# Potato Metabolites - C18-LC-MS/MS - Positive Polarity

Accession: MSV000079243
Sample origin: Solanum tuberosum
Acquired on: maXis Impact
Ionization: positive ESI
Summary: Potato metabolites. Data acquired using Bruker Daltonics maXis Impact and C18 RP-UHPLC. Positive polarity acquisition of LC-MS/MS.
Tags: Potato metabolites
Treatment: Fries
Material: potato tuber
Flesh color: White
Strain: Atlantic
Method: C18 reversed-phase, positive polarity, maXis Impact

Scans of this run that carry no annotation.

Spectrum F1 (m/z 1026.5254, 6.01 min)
1026.525, 10000
869.487, 551
147.118, 517
556.252, 466
835.527, 432
160.085, 404
193.103, 398
617.128, 392
424.488, 364
136.078, 347

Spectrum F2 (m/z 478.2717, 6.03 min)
398.340, 10000
399.346, 3232
120.079, 1570
215.053, 1450
226.117, 1302
218.146, 942
245.130, 868
247.137, 868
129.099, 822
217.135, 812

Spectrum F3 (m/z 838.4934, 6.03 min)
838.492, 10000
120.079, 198
129.105, 165
157.095, 140
728.037, 134
201.100, 130
371.169, 130
86.100, 128
219.148, 126
449.305, 126

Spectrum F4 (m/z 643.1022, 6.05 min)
129.102, 10000
344.196, 7197
136.075, 7134
120.080, 6641
245.129, 6255
193.097, 6025
218.149, 5703
217.134, 5010
219.150, 4128
84.081, 3467

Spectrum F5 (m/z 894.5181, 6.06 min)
894.520, 10000
136.073, 240
245.119, 226
117.074, 216
892.508, 216
271.066, 180
116.070, 168
129.102, 166
115.086, 159
879.795, 156

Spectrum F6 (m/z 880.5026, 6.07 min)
880.494, 10000
136.075, 2059
121.084, 1499
810.826, 1202
213.094, 1186
185.119, 1104
852.951, 1087
109.073, 1038
116.074, 1038
647.806, 1021

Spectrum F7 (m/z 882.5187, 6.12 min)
882.522, 10000
116.071, 4307
136.076, 3674
245.130, 2896
880.501, 2896
143.115, 2190
120.081, 2068
271.059, 1923
316.138, 1923
197.161, 1825

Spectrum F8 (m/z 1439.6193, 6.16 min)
1439.625, 10000
217.128, 2596
1401.301, 2417
1433.610, 2341
116.069, 2238
1424.636, 2162
1385.012, 1985
1372.822, 1934
1422.168, 1909
1436.691, 1882

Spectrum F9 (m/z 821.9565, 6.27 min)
229.118, 10000
276.132, 8750
821.954, 6436
375.186, 6172
120.080, 5869
357.176, 5693
455.257, 5356
584.338, 4783
185.164, 4043
405.175, 4043

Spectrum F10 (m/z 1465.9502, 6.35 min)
1465.953, 10000
1459.938, 6196
1447.604, 5522
245.129, 5498
217.131, 5454
360.192, 5259
1447.937, 4565
1460.603, 4370
1448.290, 4216
1459.624, 3999

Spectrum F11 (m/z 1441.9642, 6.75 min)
116.071, 10000
1439.973, 6587
1440.285, 6240
1439.650, 5469
229.153, 3894
1365.319, 3840
1437.288, 3601
1438.290, 3547
1393.505, 2773
86.100, 2693

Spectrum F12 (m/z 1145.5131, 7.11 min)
185.165, 10000
213.155, 5269
1145.513, 4377
116.069, 3843
86.099, 3435
186.166, 2622
187.146, 2622
323.155, 2391
1117.236, 2290
136.078, 2061

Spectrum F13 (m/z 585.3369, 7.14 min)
371.216, 10000
216.123, 9858
202.108, 8330
585.338, 5669
123.116, 4888
324.217, 3169
372.225, 2979
115.040, 2134
331.187, 2039
159.062, 1815

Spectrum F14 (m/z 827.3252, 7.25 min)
425.158, 10000
426.155, 2764
120.082, 1252
86.106, 1173
644.019, 1133
183.152, 1093
511.176, 1074
366.107, 1053
237.167, 994
349.083, 994

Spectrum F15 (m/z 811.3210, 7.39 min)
425.136, 10000
426.140, 2637
409.160, 1569
427.134, 1157
410.165, 415

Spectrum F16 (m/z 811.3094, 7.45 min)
425.135, 10000
426.139, 2783
409.159, 1660
427.137, 1497
410.167, 692
120.082, 456
182.088, 447
365.187, 439

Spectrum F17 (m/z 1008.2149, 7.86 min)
622.030, 10000
623.032, 2756
409.176, 1229
624.042, 605
387.198, 533
227.194, 488
641.249, 488
624.009, 461
229.158, 443
240.107, 443

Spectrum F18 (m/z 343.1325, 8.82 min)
105.034, 10000
223.078, 1797
106.040, 1322
92.063, 988
117.070, 911
119.050, 834
224.086, 719
282.876, 719
77.037, 706
179.096, 655

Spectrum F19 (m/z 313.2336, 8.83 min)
313.235, 10000
108.052, 1337
148.094, 901
105.065, 826
191.045, 811
228.929, 781
150.946, 721
169.065, 706
175.008, 691
190.100, 691

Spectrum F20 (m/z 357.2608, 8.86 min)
357.261, 10000
105.037, 1205
105.073, 1171
133.098, 1085
200.974, 1016
169.132, 964
124.089, 878
235.221, 878
121.102, 826
132.990, 809

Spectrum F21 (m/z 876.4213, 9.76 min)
536.501, 10000
162.075, 4729
324.123, 3750
306.121, 2664
618.212, 2391
486.177, 2283
538.533, 2283
760.174, 2039
338.111, 1902
537.496, 1875

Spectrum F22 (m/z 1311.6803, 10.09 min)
552.498, 10000
553.500, 4780
598.139, 2269
1150.628, 1870
1149.620, 1831
760.190, 1655
261.036, 1422
554.504, 1276
1311.692, 1091
437.069, 1052

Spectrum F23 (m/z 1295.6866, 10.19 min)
536.501, 10000
537.502, 5854
598.136, 3186
261.035, 2040
1133.638, 1575
1134.628, 1537
162.074, 1486
760.200, 1436
324.124, 1348
1295.690, 1058

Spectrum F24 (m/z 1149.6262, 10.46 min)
552.498, 10000
553.501, 3870
1149.628, 1963
261.037, 1667
598.139, 1653
162.076, 1444
554.503, 780
534.485, 481
280.264, 444

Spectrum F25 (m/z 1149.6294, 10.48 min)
552.497, 10000
553.500, 4104
261.038, 2322
598.138, 1956
162.075, 1810
1149.621, 1354
554.503, 1281
298.274, 492
534.490, 406
280.261, 401

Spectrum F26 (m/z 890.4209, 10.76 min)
552.498, 10000
204.086, 4607
138.054, 4023
366.136, 3528
553.503, 3394
168.068, 3079
186.076, 2314
554.505, 1865
205.086, 1528
126.055, 1505

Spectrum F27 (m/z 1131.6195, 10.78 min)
534.491, 10000
162.077, 5776
261.038, 5146
262.249, 3928
516.474, 3699
535.487, 3545
1131.612, 2666
598.140, 2019
536.492, 1910
517.477, 1803

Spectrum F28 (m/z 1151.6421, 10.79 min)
554.513, 10000
555.516, 4033
1151.645, 2312
162.076, 2244
598.140, 1696
556.515, 1602
261.038, 1259
536.503, 651
552.497, 591
599.129, 582

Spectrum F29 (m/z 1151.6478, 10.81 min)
554.515, 10000
620.114, 3242
555.521, 2651
598.143, 2568
261.031, 2382
459.049, 2112
162.073, 2028
1151.634, 1841
556.531, 1418
300.288, 1250

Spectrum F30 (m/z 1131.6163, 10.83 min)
534.487, 10000
516.476, 5195
535.490, 4700
261.037, 3147
262.253, 2969
162.076, 2837
598.136, 2698
1131.615, 2280
517.481, 2097
263.257, 1035

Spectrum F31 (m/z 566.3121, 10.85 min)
262.252, 10000
516.476, 2773
263.255, 2106
261.036, 1763
517.486, 1592
144.065, 1475
162.076, 1427
245.226, 886
296.257, 796
498.469, 729

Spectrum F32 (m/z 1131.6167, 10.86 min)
534.487, 10000
516.476, 5205
535.490, 3835
262.252, 3406
261.036, 3125
162.076, 3113
598.138, 2620
1131.615, 2529
517.480, 2487
952.537, 1194

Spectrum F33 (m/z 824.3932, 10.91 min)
552.498, 10000
138.053, 6304
204.087, 4778
366.140, 3589
553.496, 2186
205.089, 2166
168.067, 1741
554.499, 1528
126.055, 1508
187.076, 1401

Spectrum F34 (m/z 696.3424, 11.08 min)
659.287, 10000
581.243, 7798
637.305, 5566
638.308, 2920
582.245, 2385
677.296, 1560
525.183, 1483
393.090, 1223
583.277, 1147
469.122, 1040

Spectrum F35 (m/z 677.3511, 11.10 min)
581.240, 10000
637.303, 5308
582.246, 3030
525.186, 2954
552.496, 2742
393.086, 2549
337.022, 2297
138.054, 2124
638.306, 1969
298.272, 1603

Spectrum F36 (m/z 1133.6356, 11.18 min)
536.501, 10000
518.494, 6128
598.137, 5132
537.506, 4094
1133.633, 3970
261.036, 3872
162.077, 3450
954.541, 3184
264.268, 2595
519.493, 2118

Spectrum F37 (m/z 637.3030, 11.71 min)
637.303, 10000
393.082, 3284
147.117, 2305
138.057, 2196
337.021, 2196
363.177, 1565
168.061, 1478
100.080, 1305
105.071, 1283
139.056, 1196

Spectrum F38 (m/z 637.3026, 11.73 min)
637.306, 10000
581.237, 3879
449.142, 2678
168.065, 1940
144.068, 1917
138.057, 1362
260.996, 1339
206.142, 1316
126.135, 1293
332.769, 1247

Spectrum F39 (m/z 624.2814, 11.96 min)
622.029, 10000
540.005, 1439
558.019, 701
477.990, 556
475.994, 430

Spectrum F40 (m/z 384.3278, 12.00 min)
384.330, 10000
215.017, 927
148.952, 891
95.087, 838
132.055, 802
292.810, 767
382.350, 713
122.062, 695
142.080, 677
283.866, 660

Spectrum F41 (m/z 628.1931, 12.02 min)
355.069, 10000
223.064, 4260
225.045, 4216
299.061, 3945
281.050, 3752
356.070, 3027
266.999, 2162
282.052, 1859
285.010, 1730
357.067, 1708

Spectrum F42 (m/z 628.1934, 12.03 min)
355.069, 10000
223.064, 7334
285.007, 5889
299.062, 3730
225.044, 3545
356.069, 3376
224.066, 2949
357.065, 2908
300.060, 2568
371.099, 2524

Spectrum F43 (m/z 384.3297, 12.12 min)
384.328, 10000
382.331, 1975
204.114, 1252
190.098, 1146
284.104, 1083
122.064, 1061
120.077, 955
133.056, 934
132.044, 849
326.347, 807

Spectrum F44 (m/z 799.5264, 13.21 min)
799.532, 10000
521.308, 1555
519.299, 1497
522.313, 1267
95.089, 1056
110.141, 959
598.488, 959
400.682, 921
109.100, 902
163.146, 864

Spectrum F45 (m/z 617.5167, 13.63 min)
540.008, 10000
558.015, 4766
615.589, 4438
477.982, 3179
97.098, 2756
167.942, 2756
339.297, 2710
411.991, 2617
93.072, 2477
245.934, 2477

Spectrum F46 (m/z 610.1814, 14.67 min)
355.071, 10000
285.010, 3550
221.085, 2937
299.064, 2654
147.066, 2605
239.095, 2512
281.051, 2512
266.999, 2394
149.044, 1934
356.069, 1875
